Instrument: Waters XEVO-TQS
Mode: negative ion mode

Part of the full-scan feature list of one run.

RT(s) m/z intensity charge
387 232.874 2.9e7 -
387 134.578 2.8e7 -
387 134.706 2.8e7 -
387 232.938 2.7e7 -
387 135.026 2.6e7 -
387 232.745 2.6e7 -
387 132.849 2.6e7 -
387 134.962 2.5e7 -
387 310.352 2.5e7 -
387 132.913 2.5e7 -
387 133.105 2.5e7 -
387 134.898 2.5e7 -
387 132.657 2.4e7 -
387 134.770 2.4e7 -
387 133.041 2.3e7 -
387 232.809 2.3e7 -
387 134.642 2.3e7 -
387 134.834 2.3e7 -
387 232.681 2.2e7 -
387 135.090 2.2e7 -
387 233.002 2.2e7 -
387 134.514 2.2e7 -
387 132.977 2.2e7 -
387 132.785 2.1e7 -
389 232.617 2.5e7 -
389 232.553 2.3e7 -
389 233.066 2.1e7 -
389 232.489 2.1e7 -
394 326.487 1.3e8 -
394 326.551 1.3e8 -
394 326.615 1.3e8 -
394 325.847 1.3e8 -
394 325.911 1.3e8 -
394 325.975 1.3e8 -
394 326.039 1.3e8 -
394 326.103 1.3e8 -
394 326.167 1.3e8 -
394 326.231 1.3e8 -
394 326.295 1.3e8 -
394 326.359 1.3e8 -
394 326.423 1.3e8 -
394 325.783 1.3e8 -
394 324.630 1.3e8 -
394 168.966 1.3e8 -
394 169.030 1.3e8 -
394 169.094 1.3e8 -
394 169.158 1.3e8 -
394 168.902 1.3e8 -
394 324.759 1.3e8 -
394 168.774 1.3e8 -
394 168.838 1.3e8 -
394 324.695 1.3e8 -
394 325.079 1.3e8 -
394 325.143 1.3e8 -
394 325.207 1.3e8 -
394 325.271 1.3e8 -
394 325.335 1.3e8 -
394 325.399 1.3e8 -
394 325.463 1.3e8 -
394 325.527 1.3e8 -
394 325.591 1.3e8 -
394 325.655 1.3e8 -
394 169.222 1.3e8 -
394 325.719 1.3e8 -
394 324.823 1.3e8 -
394 324.887 1.3e8 -
394 324.951 1.3e8 -
394 325.015 1.3e8 -
394 326.679 1.3e8 -
394 324.566 1.2e8 -
394 326.743 1.2e8 -
394 326.807 1.1e8 -
394 327.192 8.8e7 -
394 326.936 8.7e7 -
394 326.871 8.6e7 -
394 327.000 8.5e7 -
394 327.256 8.5e7 -
394 327.064 8.4e7 -
394 327.128 7.9e7 -
394 327.384 7.5e7 -
394 327.320 7.0e7 -
394 327.448 6.6e7 -
394 327.512 6.1e7 -
394 327.576 5.3e7 -
394 324.502 5.2e7 -
394 455.181 4.1e7 -
394 327.640 4.0e7 -
394 454.861 3.9e7 -
394 454.989 3.8e7 -
394 454.925 3.7e7 -
394 455.245 3.5e7 -
394 455.117 3.5e7 -
394 454.733 3.5e7 -
394 327.704 3.4e7 -
394 455.309 3.4e7 -
394 454.797 3.3e7 -
394 455.053 3.2e7 -
394 455.373 3.0e7 -
394 455.437 3.0e7 -
394 454.669 2.8e7 -
394 455.565 2.6e7 -
394 455.501 2.6e7 -
394 324.438 2.5e7 -
394 455.629 2.2e7 -
408 338.909 1.3e8 -
408 338.973 1.3e8 -
408 339.037 1.3e8 -
408 339.101 1.3e8 -
408 339.165 1.3e8 -
408 339.229 1.3e8 -
408 339.293 1.3e8 -
408 339.357 1.3e8 -
408 339.421 1.3e8 -
408 339.485 1.3e8 -
408 339.549 1.3e8 -
408 339.613 1.3e8 -
408 339.677 1.3e8 -
408 339.741 1.3e8 -
408 339.805 1.3e8 -
408 339.869 1.3e8 -
408 338.845 1.3e8 -
408 338.653 1.3e8 -
408 339.933 1.3e8 -
408 338.717 1.3e8 -
408 338.781 1.3e8 -
408 168.966 1.3e8 -
408 169.030 1.3e8 -
408 168.774 1.3e8 -
408 168.838 1.3e8 -
408 168.902 1.3e8 -
408 169.222 1.3e8 -
408 340.126 1.3e8 -
408 339.997 1.3e8 -
408 340.061 1.3e8 -
408 340.254 1.3e8 -
408 340.318 1.3e8 -
408 340.189 1.2e8 -
408 340.446 1.2e8 -
408 340.382 1.2e8 -
408 340.510 9.7e7 -
408 338.589 9.6e7 -
408 340.574 9.6e7 -
408 340.638 8.3e7 -
408 340.702 7.6e7 -
408 340.766 6.5e7 -
408 340.830 5.4e7 -
408 340.958 4.9e7 -
408 341.022 4.7e7 -
408 341.086 4.7e7 -
408 341.150 4.6e7 -
408 341.278 4.6e7 -
408 341.214 4.6e7 -
408 340.894 4.0e7 -
408 341.342 4.0e7 -
408 341.406 3.8e7 -
408 341.470 3.4e7 -
408 341.534 3.2e7 -
408 338.525 3.0e7 -
408 341.598 2.8e7 -
408 341.662 2.5e7 -
408 341.726 2.2e7 -
412 312.849 5.8e7 -
414 310.544 7.9e7 -
414 310.480 6.5e7 -
414 312.657 6.0e7 -
414 312.913 5.8e7 -
414 312.529 5.7e7 -
414 312.977 5.5e7 -
414 312.401 4.4e7 -
414 310.352 3.1e7 -
414 262.777 2.4e7 -
414 262.969 2.3e7 -
416 260.920 3.0e7 -
416 261.112 2.6e7 -
416 261.240 2.4e7 -
416 262.585 2.1e7 -
420 490.586 5.6e7 -
420 439.431 5.3e7 -
420 441.032 4.9e7 -
420 440.391 3.8e7 -
420 388.915 3.2e7 -
420 440.327 3.1e7 -
420 489.626 2.8e7 -
422 488.858 1.2e8 -
422 488.986 1.2e8 -
422 488.922 1.2e8 -
422 488.794 1.2e8 -
422 438.791 1.1e8 -
422 488.730 1.1e8 -
422 488.666 1.1e8 -
422 489.050 1.1e8 -
422 438.727 1.1e8 -
422 488.602 1.1e8 -
422 439.047 1.1e8 -
422 438.983 1.1e8 -
422 438.663 1.1e8 -
422 438.855 1.0e8 -
422 488.474 1.0e8 -
422 489.114 9.7e7 -
422 439.111 9.6e7 -
422 438.471 9.3e7 -
422 489.178 8.8e7 -
422 488.410 8.4e7 -
422 439.239 8.0e7 -
422 489.242 8.0e7 -
422 439.303 7.4e7 -
422 489.306 7.4e7 -
422 489.370 6.5e7 -
422 438.343 6.1e7 -
422 490.714 6.0e7 -
422 440.648 6.0e7 -
422 489.434 5.9e7 -
422 440.968 5.9e7 -
422 490.650 5.8e7 -
422 490.522 5.6e7 -
422 440.840 5.5e7 -
422 440.776 5.4e7 -
422 440.904 5.3e7 -
422 490.458 5.3e7 -
422 440.455 5.0e7 -
422 440.583 4.9e7 -
422 440.711 4.9e7 -
422 441.096 4.7e7 -
422 490.394 4.4e7 -
422 488.282 4.3e7 -
422 441.160 4.2e7 -
422 441.288 4.0e7 -
422 441.352 3.7e7 -
422 489.562 3.5e7 -
422 438.279 3.5e7 -
422 388.851 3.4e7 -
422 388.658 3.3e7 -
422 389.043 3.1e7 -
422 388.530 3.1e7 -
422 389.107 3.0e7 -
422 441.416 2.9e7 -
422 388.466 2.8e7 -
424 488.538 1.0e8 -
424 488.346 7.0e7 -
424 388.979 3.4e7 -
424 389.171 2.9e7 -
424 488.218 2.5e7 -
424 388.402 2.4e7 -
424 389.363 2.1e7 -
426 337.692 3.8e7 -
426 337.756 3.6e7 -
426 337.564 3.6e7 -
426 260.984 3.3e7 -
426 338.013 3.1e7 -
428 337.820 3.6e7 -
428 337.628 3.6e7 -
428 337.500 3.3e7 -
428 337.436 3.1e7 -
428 261.048 2.7e7 -
430 337.884 3.7e7 -
430 337.948 3.4e7 -
430 338.141 3.2e7 -
430 338.077 3.1e7 -
430 260.856 2.9e7 -
430 439.559 2.7e7 -
430 338.205 2.5e7 -
430 338.333 2.4e7 -
430 262.905 2.2e7 -
432 388.594 3.4e7 -
434 440.519 5.4e7 -
434 310.416 4.9e7 -
434 439.495 3.9e7 -
434 261.176 2.6e7 -
436 489.498 4.6e7 -
436 441.224 4.0e7 -
436 388.787 3.4e7 -
436 260.472 2.5e7 -
436 389.235 2.4e7 -
438 388.722 3.2e7 -
438 262.713 2.7e7 -
438 313.361 2.6e7 -
438 389.299 2.3e7 -
440 438.919 1.1e8 -
440 438.599 1.0e8 -
440 438.535 9.5e7 -
440 439.175 8.9e7 -
440 310.608 8.2e7 -
440 313.169 4.5e7 -
440 260.600 2.8e7 -
440 262.841 2.4e7 -
440 338.269 2.3e7 -
443 260.728 3.0e7 -
443 260.536 2.9e7 -
443 262.649 2.6e7 -
445 168.966 1.3e8 -
445 169.030 1.3e8 -
445 169.094 1.3e8 -
445 168.838 1.3e8 -
445 438.407 7.9e7 -
445 263.033 2.3e7 -
447 168.774 1.3e8 -
447 439.367 6.4e7 -
449 168.902 1.3e8 -
449 169.158 1.3e8 -
449 168.710 1.3e8 -
449 490.330 3.7e7 -
451 169.222 1.3e8 -
451 490.266 2.5e7 -
455 169.094 1.3e8 -
459 313.105 5.5e7 -
459 260.664 3.2e7 -
459 260.792 2.9e7 -
461 312.785 5.7e7 -
461 313.041 5.6e7 -
463 169.158 1.3e8 -
463 169.222 1.3e8 -
463 312.721 6.2e7 -
463 312.465 5.1e7 -
463 313.233 4.2e7 -
463 313.297 4.0e7 -
465 168.646 1.3e8 -
465 262.457 2.2e7 -
467 312.593 5.8e7 -
469 169.287 1.3e8 -
477 168.582 1.3e8 -
485 213.407 4.6e7 -
485 232.489 2.4e7 -
487 255.093 1.3e8 -
487 255.349 1.3e8 -
487 169.351 1.3e8 -
487 255.285 1.3e8 -
487 255.413 1.3e8 -
487 255.221 1.3e8 -
487 255.477 1.3e8 -
487 255.157 1.3e8 -
487 255.541 1.3e8 -
487 255.605 1.2e8 -
487 255.669 1.0e8 -
487 255.733 8.0e7 -
487 213.087 6.8e7 -
487 255.797 6.7e7 -
487 212.895 6.3e7 -
487 213.215 6.2e7 -
487 255.925 6.2e7 -
487 255.861 6.1e7 -
487 213.279 5.8e7 -
487 448.843 5.8e7 -
487 448.715 5.7e7 -
487 448.587 5.5e7 -
487 448.779 5.4e7 -
487 448.651 5.3e7 -
487 256.117 5.3e7 -
487 256.182 5.3e7 -
487 255.989 5.1e7 -
487 448.907 5.0e7 -
487 448.971 4.9e7 -
487 398.775 4.9e7 -
487 448.523 4.8e7 -
487 213.343 4.8e7 -
487 398.839 4.7e7 -
487 449.163 4.6e7 -
487 256.053 4.6e7 -
487 256.246 4.5e7 -
487 398.967 4.5e7 -
487 449.035 4.5e7 -
487 398.647 4.4e7 -
487 449.099 4.4e7 -
487 399.031 4.4e7 -
487 399.095 4.4e7 -
487 398.711 4.3e7 -
487 399.159 4.2e7 -
487 398.903 4.0e7 -
487 399.223 4.0e7 -
487 449.227 4.0e7 -
487 448.459 3.8e7 -
487 449.355 3.8e7 -
487 449.291 3.7e7 -
487 398.519 3.5e7 -
487 398.583 3.4e7 -
487 399.287 3.4e7 -
487 449.419 3.2e7 -
487 398.455 3.1e7 -
487 399.351 3.1e7 -
487 232.553 2.9e7 -
487 232.681 2.8e7 -
487 232.617 2.8e7 -
487 232.745 2.8e7 -
487 233.002 2.7e7 -
487 232.809 2.7e7 -
487 399.479 2.6e7 -
487 448.394 2.5e7 -
487 449.483 2.5e7 -
487 232.425 2.4e7 -
487 234.602 2.4e7 -
487 257.718 2.3e7 -
487 234.731 2.2e7 -
487 233.130 2.2e7 -
487 234.859 2.2e7 -
487 233.066 2.2e7 -
487 234.795 2.1e7 -
487 230.568 2.1e7 -
489 213.023 6.9e7 -
489 212.639 6.3e7 -
489 212.575 5.1e7 -
489 212.447 2.6e7 -
